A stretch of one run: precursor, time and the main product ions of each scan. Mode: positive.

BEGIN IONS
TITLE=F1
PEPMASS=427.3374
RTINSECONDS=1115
89.0416 64
108.0107 63
158.9652 310
177.1245 60
226.9514 293
303.2406 68
331.1412 62
354.3292 60
359.2993 72
377.2534 58
385.1786 55
424.2647 60
425.2783 68
427.3388 999
END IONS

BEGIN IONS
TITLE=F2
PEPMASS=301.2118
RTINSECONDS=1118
131.1039 56
149.9422 53
160.8371 62
184.8829 56
186.0900 59
210.9315 58
227.0065 58
241.1554 55
253.8799 74
265.2432 68
275.2614 68
294.1218 66
299.2469 62
301.2106 999
END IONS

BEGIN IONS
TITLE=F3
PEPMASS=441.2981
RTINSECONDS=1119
189.0121 55
218.1819 57
245.2278 65
281.0373 63
315.1448 57
333.1760 57
336.7677 68
338.7795 70
429.0993 65
438.4035 97
439.2350 59
439.2880 75
439.3566 73
441.2982 999
END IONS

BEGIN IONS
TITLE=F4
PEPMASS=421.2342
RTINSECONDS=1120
124.9297 53
132.1064 68
167.0628 72
179.0686 76
215.0359 79
229.0446 361
230.0471 52
237.1421 71
267.1170 52
301.2232 68
419.1881 52
419.2477 55
419.3407 69
421.2352 999
END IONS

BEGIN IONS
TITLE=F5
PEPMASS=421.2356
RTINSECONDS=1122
67.9356 41
81.0307 38
146.9864 47
149.0265 66
194.0585 37
229.0472 273
274.1043 38
354.2622 38
365.8828 39
406.6597 44
418.3621 39
419.1911 45
419.2446 51
421.2353 999
END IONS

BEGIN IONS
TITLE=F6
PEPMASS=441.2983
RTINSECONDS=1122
202.0493 40
267.0167 40
276.7832 58
302.2169 46
313.1463 43
316.2144 41
345.1326 50
371.1515 42
415.6877 73
416.8044 46
428.3459 44
438.4141 71
439.3698 119
441.2984 999
END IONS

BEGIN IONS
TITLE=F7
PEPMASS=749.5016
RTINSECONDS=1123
183.1347 103
218.1117 82
301.2151 118
330.2802 93
333.1948 80
392.8794 82
421.2201 143
427.8682 85
503.2554 93
544.8688 83
600.4150 92
736.2512 110
745.5801 95
749.5038 999
END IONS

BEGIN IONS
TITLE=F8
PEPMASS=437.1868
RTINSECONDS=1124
175.0721 547
202.7710 421
217.1042 400
228.0002 421
300.9710 516
301.2128 810
357.3550 410
360.7643 421
362.0432 431
369.1931 484
371.1592 999
383.3390 452
423.9119 526
435.4719 410
END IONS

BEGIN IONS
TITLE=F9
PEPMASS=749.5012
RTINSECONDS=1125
226.9473 109
265.9675 94
351.0126 62
408.0235 62
410.3667 66
553.3216 66
577.8818 66
624.8501 79
678.0721 70
679.4514 69
741.8856 73
746.4929 64
747.4962 80
749.5026 999
END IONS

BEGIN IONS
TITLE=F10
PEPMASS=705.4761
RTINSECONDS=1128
197.9816 69
226.9501 131
227.9521 87
301.2145 70
302.2165 83
362.9313 148
387.2611 65
430.9147 103
471.3483 60
637.2764 59
640.9696 61
647.4103 69
703.3271 75
705.4763 999
END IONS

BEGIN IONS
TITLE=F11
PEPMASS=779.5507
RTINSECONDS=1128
158.9656 92
226.9504 210
272.8103 77
361.2690 67
371.1585 74
404.9390 82
430.9136 71
442.8963 69
511.2874 75
634.8689 109
775.7574 62
777.2159 156
777.2250 132
779.5469 999
END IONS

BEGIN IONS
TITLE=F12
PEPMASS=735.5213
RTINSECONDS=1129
106.9519 55
164.1272 79
181.9400 59
226.9474 118
246.2255 65
261.9757 73
265.9661 106
430.9093 147
455.2570 56
498.8984 55
629.0215 62
632.5205 58
733.3399 55
735.5207 999
END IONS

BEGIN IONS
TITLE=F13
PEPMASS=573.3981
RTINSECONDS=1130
129.9917 97
223.0977 103
243.9323 101
300.9910 99
301.2086 193
334.1859 111
339.1561 124
436.9574 122
441.2831 136
442.2964 97
494.5710 103
570.4280 103
570.8464 136
573.3967 999
END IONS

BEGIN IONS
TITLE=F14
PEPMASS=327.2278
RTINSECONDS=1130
96.1160 56
158.9593 66
194.9709 56
240.2008 51
242.9602 55
243.8794 48
261.1276 107
295.0469 69
312.2052 56
325.1840 80
325.2115 47
325.2779 46
325.3491 55
327.2258 999
END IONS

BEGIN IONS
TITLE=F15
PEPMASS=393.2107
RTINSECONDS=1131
156.1389 52
167.0083 58
170.9694 47
172.1111 113
199.7634 61
238.2952 58
257.0063 44
300.2732 57
327.2252 437
328.2331 190
391.1594 49
391.2180 47
391.3051 45
393.2096 999
END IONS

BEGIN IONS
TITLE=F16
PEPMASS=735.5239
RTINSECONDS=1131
158.9633 74
226.9491 64
232.9823 49
238.1324 63
305.2566 65
327.2274 88
380.2541 54
441.2892 95
442.2930 93
463.1942 100
625.1438 49
637.6566 50
658.8995 57
735.5197 999
END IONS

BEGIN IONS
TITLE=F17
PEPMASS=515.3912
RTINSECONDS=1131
158.9608 84
197.1390 101
294.9410 95
302.2422 86
322.2476 84
378.1495 92
395.4539 90
434.2298 93
444.9582 92
450.2174 92
451.3065 169
491.4422 95
513.3312 117
515.3868 999
END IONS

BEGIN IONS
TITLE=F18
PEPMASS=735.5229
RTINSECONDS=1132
217.0999 64
290.2195 36
319.2787 37
321.1984 36
327.2211 101
328.2291 50
418.1083 36
463.2025 75
599.1823 40
694.9953 56
733.4324 44
733.5155 54
733.5613 53
735.5200 999
END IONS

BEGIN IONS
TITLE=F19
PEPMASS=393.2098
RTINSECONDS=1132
155.9576 59
173.0771 50
226.9473 54
295.1602 63
315.0536 79
319.8800 49
327.2269 547
335.6650 63
361.1988 60
379.3082 48
384.3133 58
390.3298 48
391.3096 66
393.2090 999
END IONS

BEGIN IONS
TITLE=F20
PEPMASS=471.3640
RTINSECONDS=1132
155.1409 83
181.0768 78
190.9018 87
241.1305 72
329.1732 80
334.9580 75
371.2423 72
376.7580 83
402.3672 88
432.3246 90
469.2826 215
469.3285 313
469.4871 75
471.3649 999
END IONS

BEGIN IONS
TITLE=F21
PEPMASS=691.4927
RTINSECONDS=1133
147.1186 46
217.1040 46
303.9197 54
328.2242 42
346.9678 48
390.3573 52
397.2097 50
399.2592 50
412.2119 50
487.3568 51
600.5155 50
647.4347 49
689.4976 105
691.4951 999
END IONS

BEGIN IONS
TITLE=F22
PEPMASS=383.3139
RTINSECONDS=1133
139.0020 41
171.0506 33
203.0234 32
214.9717 35
243.0757 34
264.2816 34
273.1853 37
327.2260 40
339.1772 56
340.1861 45
341.1783 44
350.8944 33
359.1860 36
383.3134 999
END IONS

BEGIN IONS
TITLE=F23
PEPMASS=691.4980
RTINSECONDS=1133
153.0559 29
327.2267 87
328.1274 34
336.2347 34
387.0070 29
409.2640 29
413.2599 34
601.5168 27
629.3977 30
643.4445 43
667.2137 34
674.6735 36
689.4733 41
691.4924 999
END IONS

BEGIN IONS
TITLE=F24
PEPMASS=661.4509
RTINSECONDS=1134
173.0817 72
239.1755 60
261.1267 69
382.3578 60
463.2084 61
507.2586 67
613.3384 64
615.4518 67
643.6121 57
645.9528 57
654.1735 61
657.5529 57
658.4107 60
661.4493 999
END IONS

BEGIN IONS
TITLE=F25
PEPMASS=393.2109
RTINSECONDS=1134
184.9841 60
189.0504 68
207.9649 69
208.1716 55
219.0972 69
259.9028 73
268.8080 62
278.1154 57
303.7537 76
322.2343 67
327.2253 382
328.2300 166
349.9630 65
393.2075 999
END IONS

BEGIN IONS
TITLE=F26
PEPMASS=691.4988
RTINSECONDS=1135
117.9146 20
216.0675 20
217.1040 23
271.0480 24
271.1824 21
311.2961 22
327.2163 37
601.3607 22
623.5743 20
687.5137 20
688.5595 28
689.4553 28
689.5021 61
691.4964 999
END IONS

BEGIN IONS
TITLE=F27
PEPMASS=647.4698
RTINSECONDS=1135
150.1252 63
217.1055 80
276.1210 56
291.0140 53
305.2958 49
327.2340 50
340.3641 55
374.8990 53
431.3907 51
480.1868 57
631.5868 76
644.5154 103
645.5415 61
647.4693 999
END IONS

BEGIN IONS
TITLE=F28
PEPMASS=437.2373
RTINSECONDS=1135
134.9953 174
217.1101 135
247.9908 151
283.2807 139
315.1638 268
321.3311 135
327.2294 151
374.2441 142
381.2962 148
421.3577 151
434.3349 180
435.2973 190
435.4265 164
437.2354 999
END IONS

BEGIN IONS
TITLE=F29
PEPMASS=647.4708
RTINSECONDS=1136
158.9595 40
169.8060 39
216.9401 34
226.9555 35
227.9552 34
289.1596 31
366.9832 31
429.0128 38
496.3223 35
607.0110 38
614.3541 33
617.7924 38
645.4848 40
647.4691 999
END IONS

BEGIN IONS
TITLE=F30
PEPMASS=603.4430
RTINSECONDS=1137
158.9648 91
173.0788 291
177.1376 85
250.1770 101
265.9625 130
333.9525 114
416.2269 85
464.2199 99
483.2755 87
543.4565 91
559.2710 95
582.3946 103
600.4530 89
603.4411 999
END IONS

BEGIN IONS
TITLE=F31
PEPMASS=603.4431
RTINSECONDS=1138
95.0848 61
129.9888 64
173.0834 88
181.0824 61
226.9527 123
294.9346 61
384.0525 69
498.8795 69
559.3180 69
559.3510 61
570.3439 65
581.8615 81
601.5414 112
603.4435 999
END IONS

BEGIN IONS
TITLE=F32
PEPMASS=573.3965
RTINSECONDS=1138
128.9480 95
214.9658 74
232.9921 66
301.2128 67
365.7755 65
441.2952 233
489.2399 69
514.4200 62
530.1621 77
563.8790 69
569.3510 69
570.7175 62
571.3453 73
573.3970 999
END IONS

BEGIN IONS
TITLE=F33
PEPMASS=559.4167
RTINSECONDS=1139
177.0918 88
242.8481 103
294.9371 68
314.2054 83
341.2626 73
409.8582 89
425.3456 66
463.3777 88
472.9550 81
486.0732 78
556.3432 73
556.4211 68
557.4954 126
559.4092 999
END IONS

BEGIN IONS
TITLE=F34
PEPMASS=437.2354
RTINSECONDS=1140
125.0938 147
225.2846 117
237.1073 134
283.2860 114
322.8690 127
337.1937 166
338.3276 114
355.1934 107
371.1570 174
372.0048 132
374.3232 102
393.2439 102
423.2670 107
437.2307 999
END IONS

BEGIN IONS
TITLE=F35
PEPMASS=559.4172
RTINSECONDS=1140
218.1047 37
276.9307 42
333.1821 33
347.2044 36
408.9565 37
421.3123 37
424.9315 42
441.2823 36
489.0180 41
503.4224 33
507.1940 39
541.4843 50
556.6973 34
559.4137 999
END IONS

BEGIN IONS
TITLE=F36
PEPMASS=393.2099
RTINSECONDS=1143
134.0966 62
150.1416 52
234.0008 89
244.1589 62
244.8560 52
269.1953 51
270.0450 67
327.2231 163
331.8065 53
360.4417 49
391.2208 114
391.2610 52
391.3026 96
393.2090 999
END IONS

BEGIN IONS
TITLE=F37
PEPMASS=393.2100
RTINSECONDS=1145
110.0993 66
158.9619 55
226.9494 68
240.8924 57
251.9613 64
296.1729 69
309.0868 55
375.3181 54
390.2193 65
390.2862 54
391.1832 62
391.2165 105
391.3564 55
393.2083 999
END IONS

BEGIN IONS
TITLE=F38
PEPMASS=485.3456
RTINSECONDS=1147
212.9458 64
272.1242 78
353.2290 67
355.0681 75
367.1555 87
380.1239 75
395.3133 75
421.2972 223
434.0742 84
441.3002 248
442.3013 328
443.2943 90
483.3007 129
485.3458 999
END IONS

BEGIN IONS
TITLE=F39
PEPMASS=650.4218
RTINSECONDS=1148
111.1232 99
134.9976 80
226.9519 150
235.1175 99
339.2836 119
384.3102 89
430.3001 80
518.1829 80
528.0565 82
647.4387 237
647.5672 82
647.6105 90
648.4365 339
650.4213 999
END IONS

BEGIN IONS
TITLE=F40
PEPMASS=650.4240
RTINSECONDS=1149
200.9471 77
247.0888 74
294.9828 73
315.2378 77
335.2208 80
377.2145 71
379.9020 88
515.8869 82
629.5972 73
632.6273 74
647.4125 100
647.5563 102
648.4263 109
650.4203 999
END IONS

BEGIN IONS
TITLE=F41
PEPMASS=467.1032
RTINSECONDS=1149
158.9672 58
231.8512 60
261.8637 62
265.9688 84
273.0668 58
342.2760 80
399.0569 60
404.7667 61
415.3948 71
421.5059 68
434.2724 58
436.7770 64
465.2865 85
467.1023 999
END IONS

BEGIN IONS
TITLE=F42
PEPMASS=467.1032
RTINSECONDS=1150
129.9830 47
207.0590 57
265.9566 66
273.0998 48
329.2353 51
329.3978 52
355.2739 52
357.1634 47
398.2425 52
431.1220 49
450.5156 58
457.0267 51
465.1553 70
467.1013 999
END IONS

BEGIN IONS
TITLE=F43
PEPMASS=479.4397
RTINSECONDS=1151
125.1063 219
152.0432 120
225.1443 189
240.1245 118
321.3190 120
337.7511 141
421.3575 307
424.3813 164
441.2969 455
442.3036 161
461.4270 367
462.4248 272
477.4261 173
479.4384 999
END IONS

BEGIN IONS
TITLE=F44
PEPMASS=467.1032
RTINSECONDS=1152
181.9457 45
191.1743 37
226.9529 44
231.2514 35
243.9514 35
265.9596 90
287.9254 43
301.9696 37
326.9961 39
355.2698 38
427.2746 36
432.2671 34
464.3482 39
467.1022 999
END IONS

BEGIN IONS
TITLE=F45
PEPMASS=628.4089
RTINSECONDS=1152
71.0931 84
135.0044 74
311.2922 76
340.3637 77
420.8929 99
473.0781 104
493.1169 90
561.9332 82
592.8540 74
617.4161 90
619.4355 82
622.8532 87
625.3613 77
628.4069 999
END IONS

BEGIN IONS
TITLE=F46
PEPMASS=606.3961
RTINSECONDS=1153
130.0010 116
171.0087 71
200.9526 87
210.1229 71
233.2167 71
266.9621 74
293.1327 74
377.2297 75
469.9284 107
472.8907 75
523.6970 84
603.4120 228
604.4184 149
606.3955 999
END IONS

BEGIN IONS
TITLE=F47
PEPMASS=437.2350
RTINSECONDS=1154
138.1420 281
191.2073 234
235.0592 265
250.1673 260
284.2795 479
301.1440 245
325.2205 245
355.2509 265
357.3484 343
358.9443 239
363.0056 276
434.5002 239
435.2764 255
437.2403 999
END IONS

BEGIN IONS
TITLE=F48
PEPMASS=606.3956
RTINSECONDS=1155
111.1159 43
129.0565 46
129.9887 70
173.0829 46
226.9494 108
362.9261 67
401.9334 46
469.9257 81
539.1683 61
583.3698 52
603.4160 144
603.5097 45
604.4197 56
606.3938 999
END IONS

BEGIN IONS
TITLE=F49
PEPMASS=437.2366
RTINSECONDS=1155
135.0090 139
217.0983 139
226.9526 145
233.2105 137
283.2771 123
301.2957 126
304.9844 187
371.1634 195
377.8370 137
378.2356 131
420.3869 126
421.3569 201
434.9611 163
437.2323 999
END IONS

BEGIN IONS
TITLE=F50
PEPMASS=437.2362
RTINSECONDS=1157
257.1952 242
265.9699 155
270.9364 163
280.7437 193
333.0270 174
371.1642 295
377.9880 170
389.1711 193
400.3580 163
421.3492 238
433.8121 170
435.2814 155
435.3223 223
437.2343 999
END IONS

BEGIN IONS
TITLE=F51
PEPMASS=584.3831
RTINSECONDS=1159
158.9620 59
186.1173 44
226.9543 76
362.9215 90
366.7574 46
430.9202 42
446.9622 54
451.3113 43
540.9861 46
541.4280 45
548.3484 45
581.3763 55
582.4030 44
584.3804 999
END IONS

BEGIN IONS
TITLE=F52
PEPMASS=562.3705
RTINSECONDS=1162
158.9634 47
183.0697 25
226.9518 65
232.1300 28
298.1635 27
430.9150 56
451.9812 25
545.5135 27
559.3831 62
559.5239 48
560.3674 36
560.4012 49
560.5284 46
562.3656 999
END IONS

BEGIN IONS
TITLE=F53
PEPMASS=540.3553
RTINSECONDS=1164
123.0881 23
188.0995 21
226.9560 26
265.9605 34
266.9653 30
302.9163 42
366.2672 20
413.7987 19
441.2972 34
442.3048 25
511.3242 20
523.4249 19
537.5240 21
540.3549 999
END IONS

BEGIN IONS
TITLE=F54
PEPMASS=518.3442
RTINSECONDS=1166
158.9651 76
214.9689 58
226.9517 75
243.9441 106
250.8859 78
293.8799 52
315.2287 75
363.9395 54
451.2796 62
475.3193 55
515.3672 70
516.3624 83
516.4022 78
518.3445 999
END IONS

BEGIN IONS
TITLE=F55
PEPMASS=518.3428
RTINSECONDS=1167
107.9668 39
173.0181 22
226.9517 43
242.9288 22
362.9272 31
381.0650 21
381.2890 48
434.1212 28
449.1994 21
452.1825 22
481.3107 26
511.8658 23
515.3544 36
518.3407 999
END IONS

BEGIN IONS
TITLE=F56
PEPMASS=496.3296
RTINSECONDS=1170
90.9769 32
155.1014 37
158.9634 61
226.9517 249
362.9237 115
430.8967 50
447.3767 39
455.3054 43
455.3408 51
456.3169 32
485.3340 32
494.4107 45
494.5634 49
496.3274 999
END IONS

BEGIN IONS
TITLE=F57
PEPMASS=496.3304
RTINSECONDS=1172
158.9616 118
169.0313 53
226.9521 357
227.9549 56
242.1301 51
269.2649 52
298.1634 53
357.1292 53
362.9251 291
427.3034 54
430.9110 81
452.8067 58
493.8509 58
496.3284 999
END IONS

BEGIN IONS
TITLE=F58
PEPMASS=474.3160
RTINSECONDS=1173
64.0889 88
115.9560 100
244.9379 86
281.9388 100
288.0268 86
315.2730 100
324.6860 90
378.2898 90
386.8658 92
405.1391 92
438.2798 117
453.3236 84
471.3280 171
474.3182 999
END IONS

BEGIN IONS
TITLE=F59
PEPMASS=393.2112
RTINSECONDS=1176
158.9619 108
164.9647 57
167.0907 66
171.0554 55
225.1836 63
265.9629 84
306.2179 57
352.1623 55
375.2911 70
387.3467 63
391.1793 62
391.2543 53
391.3525 50
393.2089 999
END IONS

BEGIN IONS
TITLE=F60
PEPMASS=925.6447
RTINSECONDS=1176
158.9628 122
225.9937 90
226.9476 304
256.0660 72
317.2935 85
362.9168 186
363.9141 80
385.1659 102
388.0169 100
478.2123 72
792.0829 107
863.8594 72
922.0034 348
925.6385 999
END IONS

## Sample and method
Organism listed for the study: Microbial and fungal isolates from lichen
MS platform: maXis
Material: agar culture extract
Project: Lichen isolates
Repository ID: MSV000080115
